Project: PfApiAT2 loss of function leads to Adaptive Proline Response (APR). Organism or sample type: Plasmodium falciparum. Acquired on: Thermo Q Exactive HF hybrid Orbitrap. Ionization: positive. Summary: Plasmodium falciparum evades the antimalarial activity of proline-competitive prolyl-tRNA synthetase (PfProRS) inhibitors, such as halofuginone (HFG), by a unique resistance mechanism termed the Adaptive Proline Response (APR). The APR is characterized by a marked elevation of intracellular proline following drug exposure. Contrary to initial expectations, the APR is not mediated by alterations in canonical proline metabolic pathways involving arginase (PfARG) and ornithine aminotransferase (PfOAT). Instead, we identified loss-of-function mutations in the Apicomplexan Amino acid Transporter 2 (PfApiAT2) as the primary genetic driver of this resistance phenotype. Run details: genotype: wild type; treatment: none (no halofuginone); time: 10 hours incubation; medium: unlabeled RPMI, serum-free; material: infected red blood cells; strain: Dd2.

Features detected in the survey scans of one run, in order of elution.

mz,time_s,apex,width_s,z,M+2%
240.242,22,2.4e5,1,-,-
141.000,23,2.8e6,1,1,4
145.169,23,2.2e6,2,1,-
118.065,23,1.2e6,6,1,-
212.074,23,8.9e5,1,1,21
236.071,23,5.5e5,1,-,-
259.147,23,5.1e5,1,-,-
210.058,23,3.7e5,1,-,-
760.583,23,3.5e5,2,1,-
116.082,23,3.0e5,1,-,-
101.071,23,2.8e5,3,-,-
170.026,23,2.7e5,1,-,-
197.201,23,2.5e5,3,-,-
124.087,23,1.8e6,1,-,-
100.112,23,1.4e6,2,1,-
163.133,23,1.3e6,6,-,-
80.948,23,8.2e5,2,-,-
231.116,23,7.0e5,2,-,-
111.092,23,5.3e5,6,-,-
284.330,24,7.9e5,2,-,-
104.107,24,6.8e5,2,1,-
90.977,24,2.7e5,2,-,-
158.027,25,3.0e6,7,-,-
104.107,25,7.1e5,10,-,-
103.131,25,9.2e5,3,-,-
124.087,26,3.0e6,3,-,-
100.112,27,6.0e5,12,-,-
139.123,27,9.2e5,9,-,-
184.985,27,3.4e5,46,1,43
397.165,27,2.4e5,24,-,-
103.131,28,1.0e6,3,-,-
124.087,31,3.6e6,4,-,-
144.982,31,4.2e5,11,-,-
158.027,32,2.8e6,2,-,-
296.045,36,1.3e6,35,-,-
130.159,36,7.7e5,70,-,-
114.092,36,3.3e5,16,-,-
334.222,36,2.4e5,62,-,-
324.076,36,4.2e5,32,-,-
158.027,37,3.0e6,7,-,-
163.133,41,1.0e6,14,-,-
158.027,42,2.8e6,4,-,-
144.982,44,3.0e5,52,-,-
158.027,44,2.9e6,4,-,-
158.027,49,2.8e6,3,-,-
158.027,53,2.7e6,3,-,-
123.081,55,2.5e5,10,-,-
158.027,56,2.8e6,1,-,-
100.076,56,2.8e5,10,-,-
265.003,57,3.2e5,32,-,-
346.222,57,2.4e5,62,-,-
272.969,58,2.6e5,38,-,-
250.987,58,7.3e5,33,-,-
100.076,59,2.9e5,5,-,-
102.128,61,2.5e6,6,-,-
158.027,62,2.9e6,10,-,-
100.076,63,3.2e5,3,-,-
163.133,65,1.1e6,24,-,-
75.100,65,4.8e5,2,-,-
100.076,66,2.9e5,2,-,-
102.128,67,1.8e6,15,-,-
158.027,68,2.9e6,2,-,-
163.133,68,1.0e6,2,-,-
215.978,69,3.8e5,8,1,11
355.063,71,3.3e6,7,1,2
158.027,74,2.9e6,5,-,-
406.388,74,2.9e5,5,1,-
392.373,74,4.3e5,5,-,-
378.357,75,3.5e5,5,1,-
364.341,75,9.9e5,5,1,4
319.284,75,3.6e5,6,-,-
489.356,75,3.2e5,5,1,-
444.298,75,3.0e5,6,-,-
336.309,76,3.7e5,6,-,-
100.076,76,3.4e5,10,-,-
163.133,78,1.2e6,10,-,-
158.027,78,3.0e6,3,-,-
296.045,78,6.8e5,25,-,-
450.415,78,3.2e5,5,1,-
164.092,78,2.5e5,44,-,-
230.140,79,6.4e5,72,-,-
436.399,79,4.1e5,5,1,-
422.383,80,3.0e5,5,1,-
158.154,80,2.8e5,43,-,-
488.325,80,3.2e5,6,1,-
408.368,80,7.6e5,5,-,-
460.293,80,2.4e5,7,-,-
380.336,82,2.3e5,6,1,-
114.092,82,3.5e5,56,-,-
265.003,83,4.0e5,24,-,-
187.225,83,8.8e5,76,-,-
100.076,83,3.7e5,6,-,-
223.988,83,3.1e5,64,-,-
158.027,86,2.9e6,9,-,-
100.076,87,3.7e5,1,-,-
466.410,87,2.5e5,5,-,-
250.987,88,1.1e6,24,-,-
480.425,88,2.3e5,4,1,-
452.394,88,4.7e5,4,1,-
100.076,88,3.4e5,1,-,-
424.363,89,2.8e5,3,1,-
272.969,89,2.4e5,25,-,-
429.318,93,3.9e5,3,1,-
102.128,93,5.1e5,4,-,-
99.864,94,3.8e5,5,-,-
97.197,94,3.6e5,4,-,-
96.973,94,3.2e5,2,-,-
97.421,94,2.8e5,2,-,-
100.088,94,2.6e5,5,-,-
99.640,94,2.6e5,2,-,-
680.580,96,6.4e5,3,1,-
678.564,97,4.0e5,6,1,-
682.595,97,2.6e5,3,1,-
70.950,97,8.1e5,3,-,-
71.175,97,3.1e5,1,-,-
690.598,97,5.6e5,4,1,13
269.226,97,4.6e5,3,1,-
654.565,97,6.2e5,7,-,-
623.561,97,4.3e5,5,-,-
668.529,97,2.6e5,5,-,-
70.950,98,4.4e5,1,-,-
693.541,98,2.7e5,5,-,-
668.617,98,3.5e5,4,-,-
659.500,98,2.3e5,3,1,-
666.602,98,8.4e5,5,1,-
287.236,98,4.3e5,5,-,-
70.727,98,1.6e6,3,-,-
667.527,98,6.9e5,6,-,-
71.175,98,5.1e5,3,-,-
70.726,98,4.0e5,2,-,-
76.284,98,2.5e5,3,-,-
663.452,99,3.5e6,5,1,11
684.554,99,3.2e6,4,1,-
641.511,99,3.0e6,6,1,-
605.550,99,2.6e6,5,1,-
619.529,99,2.5e6,5,1,-
601.518,99,2.5e6,5,1,-
664.585,99,2.4e6,5,1,-
626.570,99,2.1e6,4,1,7
624.555,99,2.0e6,4,1,-
70.951,99,2.0e6,3,-,-
621.544,99,2.0e6,4,1,-
575.502,99,1.9e6,5,1,-
656.524,99,1.8e6,4,1,-
645.543,99,1.8e6,5,1,-
595.529,99,1.5e6,5,1,16
639.496,99,1.3e6,6,1,-
311.257,99,1.1e6,5,1,19
263.236,99,1.0e6,5,1,-
665.510,99,1.0e6,6,1,-
327.288,99,1.0e6,5,1,-
70.503,99,9.7e5,4,-,-
361.273,99,9.4e5,5,1,-
335.257,99,8.9e5,5,1,-
616.499,99,8.9e5,6,-,-
630.508,99,8.6e5,4,-,-
73.394,99,8.4e5,4,-,-
71.063,99,7.9e5,4,-,-
682.537,99,7.7e5,5,1,-
285.242,99,7.4e5,5,-,-
536.165,99,7.1e5,4,1,-
510.436,99,6.8e5,2,1,-
648.555,99,6.7e5,3,1,-
669.544,99,6.5e5,5,1,-
387.289,99,5.6e5,4,1,-
70.839,99,5.3e5,4,-,-
591.534,99,5.2e5,5,-,-
599.543,99,4.9e5,4,1,-
593.514,99,4.8e5,5,-,-
363.288,99,4.7e5,4,-,-
652.586,99,4.7e5,4,1,-
549.487,99,4.6e5,6,1,-
650.570,99,4.4e5,5,1,-
652.552,99,4.2e5,7,1,-
671.560,99,4.1e5,5,1,-
610.183,99,4.1e5,5,1,-
674.569,99,4.1e5,5,-,-
70.615,99,3.8e5,3,-,-
516.426,99,3.8e5,6,1,-
589.518,99,3.7e5,2,1,-
73.170,99,3.7e5,4,-,-
73.618,99,3.7e5,5,-,-
691.526,99,3.6e5,4,-,-
625.519,99,3.6e5,6,-,-
680.477,99,3.4e5,5,-,-
73.505,99,3.4e5,4,-,-
285.221,99,3.3e5,6,-,-
563.502,99,3.1e5,4,-,-
629.550,99,3.0e5,4,-,-
70.279,99,2.9e5,4,-,-
573.487,99,2.9e5,5,1,-
265.252,99,2.8e5,5,-,-
524.452,99,2.6e5,2,-,-
654.508,99,2.5e5,6,1,-
680.522,99,2.5e5,4,-,-
245.226,99,2.4e5,4,-,-
591.498,99,6.8e5,5,-,-
325.273,99,4.8e5,5,1,-
515.391,99,3.1e5,3,1,-
584.524,100,1.4e6,5,1,-
